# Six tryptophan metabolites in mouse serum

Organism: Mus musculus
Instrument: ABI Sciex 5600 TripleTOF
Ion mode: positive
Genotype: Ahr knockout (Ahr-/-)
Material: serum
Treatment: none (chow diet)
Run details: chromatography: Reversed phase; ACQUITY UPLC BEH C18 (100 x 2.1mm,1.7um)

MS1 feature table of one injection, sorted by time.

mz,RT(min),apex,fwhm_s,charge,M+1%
277.140,10.10,1.8e2,23,-,-
84.994,10.10,1.2e2,65,-,-
425.171,10.15,9.0e2,13,-,-
683.419,10.15,3.8e2,16,-,-
83.996,10.15,2.2e2,158,-,-
190.933,10.15,1.6e2,49,-,-
113.962,10.15,1.4e2,57,-,-
971.921,10.19,1.1e3,10,3,171
972.699,10.19,7.1e2,13,-,-
946.474,10.19,5.4e2,13,-,-
860.615,10.19,4.0e2,8,-,-
513.319,10.19,3.8e2,23,-,-
875.330,10.19,3.3e2,13,-,-
973.036,10.19,3.1e2,16,-,-
560.254,10.19,3.1e2,26,-,-
445.257,10.19,2.9e2,28,-,-
303.155,10.19,2.7e2,16,-,-
990.495,10.19,2.6e2,13,-,-
124.086,10.19,1.9e2,39,-,-
233.152,10.19,1.8e2,18,-,-
845.520,10.23,1.3e3,10,-,-
327.177,10.23,1.3e3,10,-,-
373.274,10.23,1.3e3,10,-,-
929.870,10.23,1.1e3,8,-,-
355.262,10.23,1.0e3,13,-,-
932.470,10.23,9.5e2,10,-,-
383.204,10.23,8.6e2,13,-,-
946.374,10.23,7.0e2,10,-,-
315.136,10.23,4.7e2,18,-,-
848.065,10.23,3.5e2,8,-,-
950.468,10.23,2.1e2,16,-,-
255.159,10.28,3.9e2,18,-,-
464.282,10.28,3.3e2,8,-,-
375.214,10.28,3.3e2,8,-,-
139.112,10.28,3.0e2,13,-,-
141.958,10.28,1.5e2,49,-,-
193.122,10.28,1.3e2,16,-,-
727.447,10.32,3.2e2,16,-,-
275.126,10.36,3.3e2,21,-,-
397.229,10.40,2.1e2,16,-,-
395.168,10.40,1.7e2,21,-,-
523.338,10.45,6.7e2,16,-,-
369.242,10.45,2.4e2,16,-,-
237.149,10.45,2.3e2,26,-,-
236.163,10.49,3.7e2,10,-,-
353.248,10.53,1.1e3,16,-,-
253.141,10.53,8.4e2,13,-,-
229.144,10.53,5.0e2,13,-,-
355.173,10.53,3.6e2,18,-,-
419.245,10.53,2.1e2,13,-,-
414.098,10.53,2.0e2,26,-,-
173.078,10.53,1.7e2,16,-,-
56.011,10.53,1.1e2,23,-,-
972.589,10.58,1.3e3,13,3,217
976.584,10.58,1.2e3,21,-,-
975.029,10.58,9.9e2,31,3,129
976.915,10.58,9.1e2,18,-,-
975.471,10.58,8.8e2,10,-,-
975.813,10.58,7.7e2,26,3,129
875.836,10.58,6.9e2,10,-,-
873.125,10.58,6.8e2,16,-,-
978.913,10.58,4.8e2,16,-,-
973.921,10.58,3.6e2,10,-,-
235.135,10.58,1.5e2,18,-,-
976.360,10.62,1.3e3,16,3,99
975.252,10.62,1.0e3,13,-,-
405.264,10.62,6.6e2,13,-,-
988.036,10.62,6.0e2,23,-,-
358.260,10.62,4.6e2,8,-,-
387.203,10.62,3.9e2,18,-,-
978.686,10.62,3.9e2,18,1,76
983.912,10.62,3.6e2,23,-,-
383.205,10.71,5.1e2,8,-,-
414.245,10.71,3.4e2,18,-,-
972.477,10.75,9.8e2,21,-,-
349.090,10.75,9.4e2,16,-,-
973.372,10.75,9.3e2,16,3,187
973.799,10.75,7.6e2,16,3,89
977.135,10.75,7.3e2,18,1,81
981.136,10.75,6.8e2,18,-,-
987.357,10.75,5.7e2,10,-,-
980.913,10.75,5.1e2,26,-,-
126.961,10.75,2.1e2,36,-,-
974.368,10.79,1.2e3,16,3,135
973.584,10.79,9.6e2,8,-,-
968.030,10.79,8.4e2,13,-,-
393.226,10.79,6.1e2,18,-,-
990.490,10.79,4.8e2,21,-,-
979.922,10.79,4.8e2,26,-,-
265.142,10.79,4.4e2,21,-,-
498.325,10.79,3.6e2,18,-,-
447.271,10.92,1.2e3,13,-,-
319.157,10.92,1.1e3,34,-,-
158.961,10.92,9.6e2,41,-,-
341.194,10.92,8.6e2,18,-,-
522.288,10.92,8.1e2,16,1,27
496.271,10.92,4.1e2,21,-,-
325.163,10.92,3.7e2,18,-,-
124.086,10.92,1.9e2,13,-,-
233.115,10.92,1.9e2,23,-,-
213.148,10.97,1.3e3,13,-,-
328.097,10.97,1.1e3,13,-,-
401.216,10.97,1.0e3,8,-,-
383.207,10.97,6.1e2,10,-,-
405.264,11.01,8.7e2,13,-,-
253.142,11.01,7.8e2,21,-,-
277.189,11.01,6.5e2,10,-,-
285.110,11.01,3.0e2,16,-,-
276.105,11.01,2.7e2,18,-,-
541.276,11.01,2.4e2,13,-,-
323.183,11.01,2.3e2,23,-,-
613.244,11.01,2.3e2,21,-,-
518.221,11.01,1.6e2,18,-,-
289.140,11.05,8.3e2,8,-,-
450.269,11.05,7.7e2,18,-,-
551.205,11.05,6.8e2,16,-,-
280.111,11.05,6.1e2,21,-,-
984.811,11.05,5.9e2,23,-,-
520.270,11.05,3.3e2,18,-,-
287.612,11.05,2.2e2,13,-,-
56.011,11.05,1.0e2,34,-,-
451.270,11.10,3.9e2,21,-,-
429.261,11.14,1.2e3,10,-,-
968.546,11.14,1.1e3,16,-,-
407.279,11.14,9.7e2,18,1,39
378.882,11.14,7.5e2,16,-,-
504.237,11.14,7.3e2,18,-,-
544.261,11.14,6.8e2,13,-,-
319.243,11.14,6.4e2,18,-,-
229.144,11.14,5.9e2,13,-,-
392.231,11.14,5.6e2,16,-,-
313.215,11.14,5.5e2,18,-,-
393.226,11.14,5.4e2,13,-,-
245.139,11.14,5.3e2,13,-,-
427.194,11.14,4.9e2,13,-,-
376.204,11.14,3.0e2,18,-,-
335.224,11.14,3.0e2,26,-,-
321.167,11.14,2.9e2,34,-,-
534.329,11.18,1.2e3,10,-,-
540.282,11.18,1.1e3,18,-,-
275.127,11.18,9.0e2,18,-,-
357.189,11.18,7.4e2,10,-,-
237.148,11.18,6.0e2,10,-,-
404.233,11.18,5.2e2,8,-,-
572.219,11.18,4.6e2,28,-,-
420.260,11.18,4.4e2,18,-,-
295.152,11.18,3.7e2,10,-,-
162.076,11.18,3.5e2,57,-,-
267.097,11.18,3.3e2,13,-,-
269.136,11.18,1.8e2,31,-,-
149.023,11.22,1.9e2,16,-,-
469.241,11.31,7.6e2,21,-,-
309.168,11.31,6.6e2,21,-,-
427.161,11.31,3.9e2,21,-,-
249.186,11.31,1.7e2,16,-,-
283.151,11.35,1.0e3,23,-,-
427.247,11.35,9.2e2,18,-,-
320.162,11.35,4.0e2,16,-,-
574.219,11.35,3.8e2,16,-,-
55.007,11.35,3.0e2,60,-,-
217.105,11.35,2.0e2,31,-,-
186.221,11.35,2.0e2,16,-,-
185.115,11.35,2.0e2,16,-,-
235.134,11.40,3.6e2,36,-,-
140.068,11.53,2.7e2,70,-,-
401.218,11.57,6.7e2,21,-,-
118.086,11.57,5.2e2,26,-,-
281.172,11.57,5.0e2,34,-,-
552.238,11.57,4.4e2,16,-,-
518.295,11.57,3.6e2,21,-,-
405.265,11.57,3.6e2,16,-,-
425.171,11.57,3.3e2,26,-,-
383.203,11.61,1.3e3,10,-,-
457.331,11.61,9.1e2,13,1,37
275.127,11.61,6.1e2,18,-,-
335.125,11.61,3.9e2,31,-,-
552.332,11.61,3.3e2,39,-,-
226.179,11.61,2.5e2,28,-,-
497.325,11.66,1.3e3,13,-,-
158.961,11.66,8.8e2,41,-,-
268.189,11.70,4.8e2,16,-,-
533.325,11.70,4.4e2,16,-,-
539.286,11.70,3.4e2,10,-,-
266.173,11.70,3.4e2,57,-,-
305.173,11.70,3.3e2,26,-,-
193.159,11.70,2.5e2,13,-,-
482.290,11.70,1.8e2,28,-,-
143.958,11.70,1.3e2,36,-,-
158.154,11.74,8.7e2,13,-,-
431.317,11.74,4.9e2,13,-,-
223.167,11.74,2.9e2,16,-,-
755.473,11.74,1.4e2,13,-,-
117.934,11.74,1.4e2,21,-,-
342.113,11.79,1.3e3,18,-,-
185.116,11.79,5.9e2,13,-,-
367.214,11.79,5.6e2,16,-,-
415.320,11.79,3.1e2,26,-,-
211.133,11.79,1.9e2,34,-,-
329.159,11.79,1.4e2,16,-,-
251.126,11.83,9.3e2,8,-,-
500.280,11.83,2.6e2,21,-,-
490.325,11.83,2.3e2,18,-,-
56.011,11.83,1.3e2,31,-,-
421.310,11.96,6.4e2,8,-,-
411.327,11.96,3.2e2,23,-,-
455.272,11.96,2.3e2,10,-,-
337.239,11.96,1.9e2,26,-,-
227.165,12.00,1.3e3,13,-,-
239.165,12.00,8.3e2,10,-,-
497.323,12.00,5.2e2,13,-,-
511.302,12.00,4.8e2,21,-,-
435.279,12.00,4.7e2,18,-,-
502.294,12.00,3.7e2,18,-,-
477.282,12.00,3.2e2,18,-,-
600.329,12.00,2.8e2,10,-,-
503.300,12.00,2.3e2,21,-,-
425.168,12.00,2.3e2,16,-,-
455.226,12.04,1.3e3,10,-,-
455.318,12.04,8.8e2,18,-,-
405.265,12.04,6.4e2,16,-,-
489.321,12.04,5.4e2,16,-,-
415.230,12.04,4.2e2,10,-,-
345.206,12.04,3.7e2,13,-,-
289.142,12.04,2.4e2,18,-,-
572.297,12.04,2.2e2,21,-,-
85.940,12.04,1.2e2,21,-,-
343.264,12.09,1.0e3,13,-,-
491.238,12.09,5.2e2,16,-,-
377.230,12.09,4.5e2,13,-,-
359.258,12.09,2.8e2,21,-,-
375.215,12.09,2.2e2,21,-,-
550.316,12.09,2.2e2,16,-,-
217.105,12.09,2.0e2,34,-,-
309.169,12.09,1.6e2,18,-,-
453.302,12.09,1.4e2,18,-,-
443.265,12.13,1.2e3,10,-,-
621.298,12.13,4.3e2,16,-,-
309.205,12.13,4.2e2,13,-,-
528.315,12.13,3.1e2,13,-,-
812.614,12.13,2.8e2,23,-,-
249.186,12.13,2.8e2,16,-,-
320.165,12.13,2.6e2,34,-,-
69.993,12.13,2.0e2,36,-,-
381.225,12.13,1.7e2,16,-,-
487.222,12.13,1.6e2,23,-,-
381.191,12.13,1.2e2,16,-,-
279.157,12.17,9.0e2,10,-,-
221.154,12.17,8.2e2,10,-,-
323.184,12.17,5.1e2,18,-,-
413.266,12.17,4.8e2,16,-,-
237.185,12.17,3.8e2,10,-,-
527.303,12.17,3.7e2,13,-,-
585.306,12.17,3.5e2,10,-,-
495.304,12.17,3.4e2,13,-,-
393.227,12.17,2.8e2,18,-,-
333.208,12.17,2.7e2,18,-,-
283.190,12.17,2.5e2,16,-,-
98.961,12.17,1.7e2,36,-,-
53.014,12.17,1.3e2,21,-,-
415.234,12.26,7.9e2,16,-,-
423.198,12.26,7.4e2,16,-,-
521.244,12.26,3.1e2,26,-,-
365.194,12.30,1.3e3,10,-,-
354.250,12.30,1.3e3,16,-,-
545.261,12.30,8.3e2,13,-,-
401.228,12.30,5.3e2,44,-,-
335.223,12.39,5.3e2,28,-,-
480.278,12.43,7.2e2,18,-,-
337.199,12.43,7.0e2,31,-,-
598.311,12.43,6.5e2,18,-,-
236.167,12.43,3.3e2,26,-,-
484.289,12.48,1.1e3,13,-,-
297.169,12.48,8.6e2,21,-,-
366.141,12.48,5.8e2,28,-,-
331.267,12.48,3.7e2,16,-,-
430.253,12.52,1.3e3,10,-,-
538.351,12.52,8.7e2,13,-,-
432.239,12.52,8.1e2,10,-,-
307.263,12.52,7.2e2,31,-,-
293.172,12.52,6.3e2,13,-,-
266.175,12.52,4.6e2,21,-,-
600.329,12.52,3.9e2,21,-,-
523.294,12.56,9.2e2,10,-,-
377.234,12.56,5.0e2,13,-,-
226.180,12.56,4.6e2,16,-,-
541.285,12.56,4.5e2,18,-,-
603.293,12.56,3.6e2,62,-,-
463.307,12.61,1.3e3,16,-,-
263.165,12.61,7.0e2,13,-,-
281.173,12.61,6.1e2,23,-,-
511.291,12.61,4.3e2,21,-,-
217.105,12.61,4.2e2,41,-,-
463.312,12.65,1.1e3,21,-,-
407.282,12.65,8.3e2,10,-,-
577.369,12.65,4.8e2,13,-,-
535.326,12.65,4.1e2,13,-,-
499.292,12.65,4.0e2,21,-,-
579.357,12.65,3.7e2,28,-,-
495.307,12.69,1.3e3,18,-,-
480.283,12.69,6.9e2,39,-,-
327.214,12.69,6.5e2,18,-,-
369.226,12.69,5.1e2,28,-,-
434.311,12.69,4.5e2,18,-,-
469.288,12.69,4.4e2,31,-,-
354.161,12.69,2.5e2,18,-,-
311.219,12.74,4.6e2,10,-,-
319.190,12.74,3.2e2,18,-,-
375.288,12.78,1.3e3,10,-,-
417.337,12.78,9.7e2,39,-,-
487.306,12.78,9.6e2,28,-,-
509.286,12.78,7.8e2,16,-,-
529.260,12.78,7.3e2,16,-,-
197.153,12.78,2.7e2,21,-,-
295.155,12.82,6.3e2,8,-,-
223.170,12.82,5.6e2,36,-,-
309.169,12.82,5.3e2,23,-,-
429.301,12.82,5.0e2,18,-,-
263.162,12.82,2.9e2,16,-,-
447.311,12.86,7.2e2,18,-,-
457.334,12.86,5.2e2,28,-,-
660.314,12.86,4.6e2,10,-,-
449.326,12.86,4.5e2,16,-,-
333.204,12.86,3.8e2,52,-,-
839.640,12.86,3.7e2,16,-,-
523.288,12.86,3.5e2,16,-,-
423.237,12.86,2.8e2,26,-,-
287.162,12.86,2.4e2,31,-,-
623.318,12.86,2.3e2,16,-,-
469.330,12.91,9.3e2,31,-,-
488.235,12.91,6.3e2,8,-,-
439.322,12.91,6.2e2,34,-,-
319.230,12.91,4.4e2,13,-,-
621.305,12.91,4.4e2,34,-,-
350.254,12.91,3.8e2,31,-,-
409.258,12.91,2.1e2,16,-,-
544.340,12.95,1.1e3,10,-,-
384.311,12.95,7.2e2,10,-,-
615.355,12.95,4.7e2,13,-,-
511.254,12.95,4.3e2,16,-,-
457.291,12.95,4.1e2,23,-,-
533.315,12.95,3.9e2,13,-,-
643.287,12.95,2.9e2,34,-,-
265.180,12.99,8.9e2,28,-,-
339.179,12.99,7.7e2,10,-,-
589.233,12.99,4.8e2,31,1,38
69.993,12.99,2.6e2,49,-,-
637.413,12.99,2.5e2,13,-,-
361.236,12.99,2.0e2,18,-,-
295.191,13.04,1.1e3,13,-,-
555.297,13.04,9.8e2,28,1,44
444.271,13.04,4.7e2,21,-,-
408.185,13.04,4.0e2,18,-,-
78.998,13.04,2.2e2,21,-,-
413.789,13.04,2.1e2,16,-,-
249.185,13.08,1.0e3,16,-,-
307.188,13.08,8.6e2,18,-,-
443.317,13.08,7.9e2,16,-,-
577.284,13.08,4.8e2,41,-,-
479.285,13.12,1.3e3,26,-,-
463.303,13.12,1.2e3,23,-,-
338.238,13.12,1.2e3,16,-,-
476.296,13.12,6.2e2,28,-,-
251.163,13.12,4.5e2,18,-,-
400.333,13.17,1.1e3,13,-,-
209.118,13.17,1.1e3,16,-,-
584.343,13.17,9.5e2,13,-,-
516.308,13.17,8.5e2,16,-,-
760.588,13.17,4.3e2,18,-,-
637.399,13.17,3.2e2,13,-,-
325.201,13.21,6.0e2,23,-,-
827.637,13.21,4.3e2,13,-,-
281.246,13.25,2.1e2,18,-,-
417.285,13.30,8.3e2,23,-,-
487.237,13.30,6.4e2,10,-,-
399.325,13.34,1.1e3,44,-,-
701.559,13.34,9.9e2,39,-,-
385.336,13.34,6.4e2,16,-,-
365.229,13.34,5.5e2,23,-,-
333.206,13.38,8.2e2,31,-,-
293.211,13.43,8.2e2,34,-,-
820.558,13.43,5.6e2,26,-,-
275.201,13.43,4.7e2,13,-,-
291.196,13.43,4.4e2,39,-,-
717.562,13.47,8.0e2,23,-,-
143.958,13.47,3.5e2,52,-,-
506.361,13.51,1.3e3,28,-,-
423.273,13.51,1.1e3,13,-,-
409.313,13.51,9.6e2,16,-,-
83.996,13.51,8.4e2,114,-,-
661.316,13.51,7.5e2,28,-,-
791.624,13.56,1.3e3,34,-,-
775.574,13.56,1.3e3,21,1,67
820.618,13.56,1.3e3,21,-,-
813.685,13.56,1.2e3,21,-,-
747.605,13.56,1.1e3,23,-,-
566.456,13.56,9.6e2,10,-,-
472.315,13.56,9.3e2,16,-,-
862.632,13.56,8.5e2,23,-,-
503.341,13.56,8.0e2,13,-,-
758.570,13.56,7.9e2,16,-,-
